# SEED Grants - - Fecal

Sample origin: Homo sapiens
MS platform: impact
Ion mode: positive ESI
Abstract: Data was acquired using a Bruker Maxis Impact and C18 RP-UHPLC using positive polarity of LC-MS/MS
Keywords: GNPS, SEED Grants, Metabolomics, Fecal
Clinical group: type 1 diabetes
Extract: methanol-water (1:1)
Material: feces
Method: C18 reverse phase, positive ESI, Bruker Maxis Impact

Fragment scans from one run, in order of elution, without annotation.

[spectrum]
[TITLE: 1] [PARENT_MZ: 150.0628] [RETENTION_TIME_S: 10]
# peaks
77.039 <32>
95.048 <30>
96.053 <6>
99.005 <5>
103.996 <7>
105.034 <100>
106.037 <10>
133.979 <7>
142.986 <6>

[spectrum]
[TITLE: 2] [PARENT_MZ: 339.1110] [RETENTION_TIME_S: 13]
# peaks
105.031 <7>
163.074 <11>
290.901 <5>
294.922 <4>
295.921 <4>
308.906 <6>
312.895 <3>
331.215 <3>
337.105 <100>

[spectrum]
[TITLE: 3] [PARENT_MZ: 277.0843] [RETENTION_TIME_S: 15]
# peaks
112.894 <26>
114.894 <5>
122.924 <100>
124.923 <11>

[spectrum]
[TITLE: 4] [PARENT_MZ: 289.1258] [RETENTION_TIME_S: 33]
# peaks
86.095 <5>
95.047 <6>
105.033 <14>
115.036 <7>
121.070 <6>
129.023 <5>
131.002 <7>
137.060 <8>
143.000 <5>
147.033 <10>
148.059 <15>
151.034 <6>
154.999 <10>
161.015 <9>
163.030 <6>
165.043 <6>
170.997 <9>
173.011 <10>
179.023 <5>
189.006 <13>
189.039 <7>
191.021 <24>
197.077 <7>
207.017 <20>
209.028 <6>
212.072 <6>
218.105 <6>
219.054 <11>
221.034 <6>
225.005 <5>
230.082 <6>
234.952 <13>
252.960 <6>
285.066 <6>
287.162 <8>
289.127 <100>

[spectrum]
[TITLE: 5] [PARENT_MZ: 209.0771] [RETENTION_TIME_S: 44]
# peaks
84.958 <4>
91.054 <7>
95.050 <4>
104.958 <5>
105.033 <100>
106.040 <4>
116.048 <5>
120.081 <5>
122.971 <4>
123.043 <7>
133.019 <4>
133.980 <4>
134.060 <7>
138.965 <10>
144.044 <17>
145.018 <5>
145.047 <7>
146.060 <11>
147.067 <6>
148.039 <6>
149.060 <52>
149.108 <11>
151.036 <5>
156.974 <14>
162.054 <46>
163.058 <6>
164.110 <4>
167.069 <5>
169.016 <5>
174.985 <42>
175.983 <5>
176.984 <5>
184.967 <19>
187.026 <5>
189.043 <6>
205.038 <6>

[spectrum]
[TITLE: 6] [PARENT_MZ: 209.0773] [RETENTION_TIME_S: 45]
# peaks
77.038 <5>
84.959 <13>
95.049 <10>
103.052 <4>
105.033 <100>
105.069 <7>
106.039 <5>
113.039 <4>
115.005 <7>
119.087 <5>
120.949 <4>
123.045 <9>
128.049 <6>
133.015 <11>
133.080 <4>
134.062 <4>
138.963 <14>
141.020 <4>
144.044 <24>
146.060 <14>
147.035 <5>
148.037 <6>
149.059 <41>
149.107 <11>
156.973 <13>
158.989 <4>
162.054 <47>
163.055 <6>
163.123 <5>
167.069 <6>
169.017 <4>
174.984 <63>
184.969 <13>
187.029 <7>
189.042 <5>
205.037 <9>

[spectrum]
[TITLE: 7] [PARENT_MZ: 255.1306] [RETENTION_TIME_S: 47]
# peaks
84.082 <7>
94.064 <7>
105.033 <18>
120.079 <15>
132.080 <8>
133.089 <12>
134.093 <11>
137.065 <7>
148.112 <100>
149.114 <10>
152.058 <8>
153.025 <7>
156.973 <12>
157.017 <6>
158.095 <15>
171.034 <6>
174.984 <44>
175.123 <26>
176.107 <8>
181.015 <6>
187.027 <8>
189.043 <21>
197.011 <8>
198.933 <7>
205.038 <15>
207.055 <15>
211.023 <9>
215.024 <15>
216.942 <16>
221.008 <6>
234.952 <97>
235.952 <7>
236.948 <6>
239.017 <24>
252.961 <36>
253.155 <8>

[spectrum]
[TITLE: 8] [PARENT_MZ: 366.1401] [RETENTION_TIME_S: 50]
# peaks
130.065 <25>
144.079 <67>
146.059 <65>
155.002 <18>
156.084 <33>
157.086 <26>
163.036 <40>
167.067 <31>
170.059 <23>
183.090 <22>
185.111 <19>
188.071 <62>
191.022 <17>
197.009 <22>
202.086 <17>
203.063 <22>
207.050 <30>
209.079 <23>
215.025 <38>
215.058 <22>
233.077 <68>
241.038 <18>
245.089 <21>
258.110 <20>
260.138 <23>
275.046 <18>
282.034 <20>
285.066 <25>
311.086 <18>
332.113 <30>
364.172 <26>
364.214 <19>
366.141 <100>

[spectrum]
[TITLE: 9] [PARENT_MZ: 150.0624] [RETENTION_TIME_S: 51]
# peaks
77.039 <23>
91.052 <10>
95.048 <30>
105.033 <100>
106.037 <14>

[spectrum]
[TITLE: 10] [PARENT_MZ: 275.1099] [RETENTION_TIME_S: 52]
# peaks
84.960 <3>
109.066 <3>
130.123 <5>
131.000 <3>
149.013 <5>
161.052 <3>
167.072 <5>
177.037 <3>
185.112 <3>
189.043 <5>
191.020 <4>
191.056 <3>
193.067 <3>
198.932 <8>
201.043 <3>
203.022 <6>
205.038 <6>
207.049 <5>
215.021 <5>
216.940 <11>
217.106 <4>
221.035 <3>
234.951 <100>
235.952 <12>
236.947 <3>
252.962 <31>
259.114 <20>
275.111 <17>

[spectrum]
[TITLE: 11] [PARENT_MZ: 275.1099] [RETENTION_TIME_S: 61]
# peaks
105.033 <4>
159.027 <3>
161.046 <4>
187.031 <4>
198.930 <7>
199.067 <6>
205.038 <7>
216.938 <12>
231.083 <3>
234.951 <100>
235.952 <7>
236.947 <4>
252.963 <34>
253.963 <4>
259.117 <8>
275.110 <12>

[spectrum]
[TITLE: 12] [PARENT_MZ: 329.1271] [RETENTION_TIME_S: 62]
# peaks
105.033 <28>
125.095 <5>
137.060 <3>
141.022 <4>
143.038 <7>
149.060 <100>
159.034 <5>
161.050 <8>
169.018 <11>
173.049 <4>
177.045 <5>
179.059 <4>
179.118 <4>
181.052 <6>
183.101 <5>
184.967 <4>
187.028 <14>
191.055 <4>
199.062 <5>
203.059 <4>
205.037 <24>
206.044 <4>
217.074 <17>
223.053 <3>
231.052 <5>
235.086 <4>
235.146 <8>
253.153 <8>
254.012 <4>
261.061 <3>
261.126 <3>
265.149 <4>
269.041 <3>
277.155 <6>
281.064 <6>
313.178 <4>

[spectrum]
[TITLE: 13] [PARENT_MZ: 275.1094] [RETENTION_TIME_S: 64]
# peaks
198.931 <9>
204.091 <3>
215.025 <3>
216.941 <13>
234.952 <100>
235.952 <6>
236.952 <5>
252.963 <34>
253.962 <3>
259.114 <8>
275.110 <9>

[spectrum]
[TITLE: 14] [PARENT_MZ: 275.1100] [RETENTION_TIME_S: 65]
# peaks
163.028 <3>
174.985 <3>
189.042 <3>
198.930 <9>
216.940 <18>
217.106 <4>
234.951 <100>
235.949 <8>
236.951 <5>
252.962 <30>
253.958 <3>
259.115 <10>
275.111 <11>

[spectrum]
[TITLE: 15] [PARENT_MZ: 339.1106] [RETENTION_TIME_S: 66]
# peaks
105.033 <14>
137.061 <5>
145.016 <4>
146.057 <4>
156.079 <4>
160.992 <4>
163.074 <10>
175.028 <5>
179.005 <3>
179.067 <6>
181.084 <75>
182.087 <7>
183.098 <23>
188.064 <5>
197.011 <9>
199.034 <3>
199.059 <4>
203.060 <3>
215.026 <9>
215.057 <4>
217.075 <7>
221.071 <3>
225.111 <9>
233.055 <3>
235.081 <5>
240.998 <3>
277.779 <4>
303.018 <10>
305.006 <4>
308.906 <4>
337.106 <100>

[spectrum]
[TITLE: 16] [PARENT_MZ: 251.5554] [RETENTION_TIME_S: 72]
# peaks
84.960 <5>
98.976 <5>
105.032 <5>
110.975 <8>
123.045 <9>
127.007 <6>
128.985 <9>
134.098 <5>
139.039 <32>
144.082 <5>
145.016 <9>
146.998 <8>
151.038 <5>
160.075 <4>
163.012 <7>
163.026 <9>
165.994 <7>
168.079 <6>
174.982 <4>
179.000 <5>
181.035 <9>
184.004 <7>
191.002 <5>
197.013 <11>
198.930 <7>
202.014 <4>
203.059 <13>
209.007 <7>
215.024 <9>
216.938 <14>
221.067 <5>
227.022 <17>
234.951 <100>
235.952 <10>
236.952 <4>
245.033 <8>

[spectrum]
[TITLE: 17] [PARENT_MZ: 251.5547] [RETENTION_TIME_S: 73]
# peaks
84.960 <6>
105.032 <5>
110.974 <7>
123.045 <16>
127.006 <6>
128.984 <5>
132.080 <5>
139.038 <44>
145.019 <7>
147.042 <7>
158.094 <7>
160.988 <5>
163.029 <10>
168.083 <6>
169.017 <5>
174.027 <5>
174.985 <11>
179.001 <9>
181.021 <5>
181.040 <13>
183.033 <6>
185.048 <6>
197.011 <7>
198.932 <12>
200.943 <5>
202.013 <5>
203.060 <9>
209.011 <11>
215.023 <8>
216.939 <17>
227.021 <12>
229.039 <13>
231.113 <5>
234.951 <100>
235.950 <8>
245.033 <14>

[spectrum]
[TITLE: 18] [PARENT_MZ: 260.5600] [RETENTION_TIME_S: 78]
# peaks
105.033 <15>
131.048 <6>
134.995 <6>
139.040 <8>
142.983 <10>
149.012 <6>
170.964 <6>
174.989 <7>
188.070 <8>
197.012 <6>
198.930 <15>
212.919 <8>
213.004 <8>
216.941 <10>
217.929 <6>
229.076 <6>
230.035 <6>
234.951 <100>
235.952 <9>
236.949 <18>
244.936 <15>
248.945 <11>
252.960 <19>
253.961 <7>
254.956 <7>

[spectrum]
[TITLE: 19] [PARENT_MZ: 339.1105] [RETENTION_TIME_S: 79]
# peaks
105.033 <13>
123.043 <6>
139.040 <13>
163.075 <7>
181.034 <3>
181.083 <3>
183.028 <3>
185.048 <3>
193.043 <5>
213.007 <4>
213.046 <4>
215.024 <3>
229.038 <5>
247.049 <9>
308.916 <4>
337.105 <100>
339.115 <5>

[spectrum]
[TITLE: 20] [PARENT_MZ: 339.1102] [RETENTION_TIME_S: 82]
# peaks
105.034 <15>
123.042 <5>
139.038 <14>
147.042 <5>
163.073 <9>
167.038 <4>
197.011 <4>
207.063 <5>
215.022 <9>
231.056 <3>
233.074 <3>
247.049 <6>
257.063 <4>
277.907 <4>
308.904 <4>
322.161 <3>
331.214 <5>
337.105 <100>
337.174 <4>
339.110 <5>

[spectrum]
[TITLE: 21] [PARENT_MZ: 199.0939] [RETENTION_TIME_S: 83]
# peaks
77.039 <6>
84.960 <7>
91.053 <8>
95.050 <6>
97.006 <5>
105.044 <17>
106.991 <16>
107.050 <6>
120.949 <4>
125.002 <8>
138.964 <13>
140.958 <12>
155.001 <4>
156.974 <37>
158.972 <21>
163.025 <6>
174.981 <100>
175.981 <13>
176.980 <65>
179.001 <4>
188.973 <6>
191.024 <6>
192.984 <15>
194.991 <20>
197.013 <10>

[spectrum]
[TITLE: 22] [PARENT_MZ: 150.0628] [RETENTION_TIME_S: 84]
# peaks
77.039 <19>
95.049 <27>
105.034 <100>
105.065 <6>
106.036 <9>
125.028 <5>
137.060 <9>
143.036 <10>

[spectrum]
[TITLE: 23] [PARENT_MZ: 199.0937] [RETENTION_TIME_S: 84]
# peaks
79.055 <5>
83.060 <5>
95.048 <5>
105.032 <9>
105.045 <7>
106.993 <12>
107.048 <8>
120.045 <10>
120.955 <9>
124.999 <12>
137.057 <7>
137.106 <5>
138.961 <7>
140.960 <7>
147.000 <5>
151.051 <7>
156.974 <30>
158.970 <21>
166.061 <7>
174.983 <100>
175.977 <8>
176.980 <61>
185.050 <5>
192.986 <8>
194.990 <23>

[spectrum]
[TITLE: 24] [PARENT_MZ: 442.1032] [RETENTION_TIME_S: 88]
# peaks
122.059 <5>
123.044 <13>
124.085 <5>
139.039 <54>
140.043 <6>
160.989 <7>
165.054 <8>
189.007 <7>
197.013 <6>
204.039 <5>
207.065 <6>
209.014 <5>
215.028 <5>
223.096 <11>
224.097 <5>
225.082 <5>
225.109 <12>
226.109 <4>
227.021 <5>
233.078 <100>
234.082 <5>
239.126 <5>
241.107 <7>
241.139 <8>
243.015 <4>
243.124 <5>
254.099 <5>
257.068 <7>
267.119 <5>
285.030 <4>
285.066 <6>
291.085 <13>
337.102 <5>
347.042 <9>
365.055 <9>
399.070 <5>

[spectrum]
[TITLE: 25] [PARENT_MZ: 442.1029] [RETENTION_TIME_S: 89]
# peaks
123.043 <14>
139.038 <54>
140.040 <7>
149.062 <6>
165.053 <5>
197.011 <4>
201.045 <4>
204.045 <9>
215.022 <7>
223.093 <14>
225.109 <18>
227.021 <10>
233.079 <100>
234.080 <8>
239.128 <7>
241.075 <5>
241.107 <8>
241.139 <7>
245.036 <4>
257.071 <8>
267.020 <5>
267.048 <5>
285.033 <4>
291.083 <12>
293.068 <4>
337.105 <10>
365.050 <6>
417.114 <4>

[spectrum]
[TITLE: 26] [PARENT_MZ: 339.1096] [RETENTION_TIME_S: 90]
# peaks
105.033 <12>
123.044 <11>
137.066 <3>
139.038 <21>
147.044 <4>
163.074 <9>
165.090 <5>
179.001 <5>
192.036 <6>
211.059 <3>
215.021 <11>
230.927 <4>
239.064 <4>
261.071 <3>
267.050 <5>
279.047 <4>
303.046 <5>
314.926 <5>
331.214 <5>
337.104 <100>
337.195 <4>

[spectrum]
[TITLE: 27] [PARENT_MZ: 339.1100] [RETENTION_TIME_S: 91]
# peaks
105.033 <11>
123.046 <8>
137.100 <4>
139.038 <10>
163.075 <13>
173.012 <4>
179.001 <4>
190.053 <3>
191.022 <3>
195.030 <4>
215.023 <11>
223.093 <4>
231.015 <5>
233.077 <4>
236.124 <4>
257.067 <4>
293.006 <3>
303.046 <9>
331.221 <4>
337.105 <100>
337.193 <11>

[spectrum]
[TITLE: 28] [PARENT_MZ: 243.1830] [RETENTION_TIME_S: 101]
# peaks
81.069 <19>
84.079 <15>
84.960 <9>
85.063 <5>
86.099 <5>
95.084 <5>
98.973 <7>
102.091 <100>
103.093 <5>
105.044 <6>
116.982 <6>
117.069 <5>
123.010 <4>
123.117 <25>
128.107 <15>
131.002 <6>
131.084 <4>
135.084 <7>
137.028 <4>
145.077 <4>
161.047 <5>
163.026 <5>
174.988 <6>
181.051 <26>
183.069 <4>
185.047 <4>
189.046 <6>
191.018 <5>
197.012 <8>
215.022 <11>
217.073 <13>
239.055 <5>

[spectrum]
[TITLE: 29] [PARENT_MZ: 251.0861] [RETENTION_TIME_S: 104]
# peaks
84.958 <4>
98.974 <5>
105.034 <4>
126.027 <3>
141.058 <4>
151.037 <5>
170.963 <4>
174.983 <7>
192.100 <6>
197.010 <4>
198.930 <16>
200.946 <5>
201.042 <4>
215.022 <14>
216.941 <15>
233.088 <3>
234.951 <100>
235.949 <7>
236.949 <4>
246.004 <4>

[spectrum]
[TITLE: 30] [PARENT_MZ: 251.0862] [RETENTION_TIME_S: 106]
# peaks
84.959 <4>
95.049 <4>
98.973 <5>
105.032 <6>
170.962 <5>
174.985 <6>
192.103 <4>
198.930 <12>
215.022 <3>
216.939 <19>
234.951 <100>
235.950 <6>

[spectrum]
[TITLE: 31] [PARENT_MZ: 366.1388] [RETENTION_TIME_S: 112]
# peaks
119.003 <20>
163.027 <29>
167.074 <31>
179.001 <17>
181.038 <24>
183.035 <16>
197.010 <15>
199.027 <17>
201.034 <15>
207.053 <54>
215.023 <18>
217.041 <20>
231.047 <18>
233.073 <32>
239.057 <16>
243.099 <15>
245.035 <26>
251.080 <46>
257.070 <16>
267.052 <19>
277.095 <47>
285.063 <19>
290.897 <23>
321.123 <100>
366.142 <99>

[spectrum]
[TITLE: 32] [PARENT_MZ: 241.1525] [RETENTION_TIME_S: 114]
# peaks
77.038 <3>
79.057 <3>
81.071 <7>
93.070 <5>
95.060 <6>
95.086 <5>
98.974 <4>
102.091 <41>
105.033 <23>
105.068 <4>
107.048 <9>
107.065 <5>
108.067 <7>
123.114 <13>
128.105 <8>
137.008 <3>
155.039 <5>
160.111 <4>
163.074 <5>
170.963 <5>
174.983 <4>
177.139 <100>
178.143 <11>
179.034 <3>
181.019 <4>
181.049 <4>
187.028 <3>
199.026 <10>
201.041 <4>
205.130 <8>
215.021 <6>
217.039 <18>
219.053 <3>
223.144 <17>
233.065 <4>
235.053 <8>

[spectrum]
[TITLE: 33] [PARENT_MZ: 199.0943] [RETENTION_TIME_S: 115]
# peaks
77.039 <11>
81.069 <5>
84.959 <6>
95.051 <5>
105.042 <10>
106.992 <15>
107.048 <13>
120.953 <5>
125.002 <12>
138.962 <13>
139.009 <7>
140.959 <10>
145.023 <8>
151.046 <11>
152.952 <7>
156.974 <42>
158.970 <14>
168.967 <5>
170.962 <5>
171.034 <8>
174.979 <100>
175.974 <9>
176.980 <61>
177.981 <12>
179.000 <6>
183.031 <10>
194.991 <16>
197.013 <13>
199.092 <8>

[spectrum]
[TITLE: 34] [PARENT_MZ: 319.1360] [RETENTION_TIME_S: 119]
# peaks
105.033 <15>
106.035 <7>
137.059 <6>
141.021 <5>
149.057 <8>
150.062 <10>
151.065 <7>
181.044 <5>
185.045 <6>
187.031 <6>
197.009 <6>
199.033 <8>
201.045 <5>
203.059 <13>
207.055 <5>
215.022 <7>
221.074 <9>
233.065 <10>
233.095 <5>
235.050 <6>
237.103 <5>
251.082 <5>
261.130 <21>
267.052 <5>
303.142 <52>
317.202 <6>
319.137 <100>

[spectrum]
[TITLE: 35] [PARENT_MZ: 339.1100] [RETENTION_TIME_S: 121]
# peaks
105.033 <11>
131.002 <3>
137.060 <8>
151.036 <3>
163.074 <14>
173.051 <3>
183.025 <4>
185.047 <6>
189.043 <5>
197.011 <5>
199.024 <5>
201.042 <3>
203.059 <22>
215.021 <6>
217.037 <4>
221.069 <25>
230.926 <3>
233.074 <5>
245.103 <4>
261.027 <4>
295.930 <4>
314.925 <3>
337.105 <100>
337.192 <6>
339.107 <6>

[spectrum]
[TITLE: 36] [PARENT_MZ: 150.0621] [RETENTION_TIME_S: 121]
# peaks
77.038 <22>
95.049 <38>
105.034 <100>
106.038 <10>
107.048 <17>
150.063 <9>

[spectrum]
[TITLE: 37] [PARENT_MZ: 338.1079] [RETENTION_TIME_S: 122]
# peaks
105.034 <22>
137.062 <15>
153.053 <12>
185.080 <11>
197.013 <19>
203.058 <42>
215.021 <18>
217.040 <21>
219.045 <10>
221.069 <27>
222.076 <12>
235.048 <15>
258.895 <10>
267.059 <11>
276.907 <12>
285.065 <21>
287.122 <12>
294.919 <46>
312.929 <38>
318.188 <13>
338.108 <100>

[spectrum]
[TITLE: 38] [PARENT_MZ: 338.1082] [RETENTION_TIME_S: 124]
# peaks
95.054 <13>
105.031 <20>
130.086 <13>
137.059 <31>
149.061 <13>
151.038 <12>
171.029 <13>
178.998 <16>
183.028 <12>
185.049 <17>
185.079 <12>
197.012 <13>
199.025 <13>
203.062 <17>
215.023 <40>
217.036 <23>
221.068 <16>
233.072 <13>
239.051 <12>
245.032 <14>
276.908 <20>
285.065 <17>
294.916 <49>
312.932 <37>
318.185 <17>
338.108 <100>

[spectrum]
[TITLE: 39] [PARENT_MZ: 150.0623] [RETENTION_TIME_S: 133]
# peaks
77.038 <30>
95.050 <17>
105.035 <100>
106.038 <7>
118.041 <8>
128.985 <11>
146.997 <12>

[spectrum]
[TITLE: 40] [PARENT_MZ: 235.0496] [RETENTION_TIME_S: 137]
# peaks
84.960 <44>
105.032 <27>
110.977 <19>
125.017 <16>
128.986 <17>
134.061 <20>
141.057 <22>
145.019 <15>
146.996 <18>
149.013 <16>
149.062 <18>
150.064 <17>
151.036 <15>
155.035 <15>
156.975 <16>
163.030 <15>
165.023 <19>
167.067 <15>
168.039 <18>
169.049 <23>
170.058 <16>
170.960 <16>
173.010 <15>
174.024 <21>
174.077 <22>
179.001 <20>
188.975 <16>
189.040 <17>
197.011 <45>
198.927 <32>
215.024 <27>
216.022 <19>
216.941 <100>
218.940 <18>
219.084 <19>
235.047 <15>
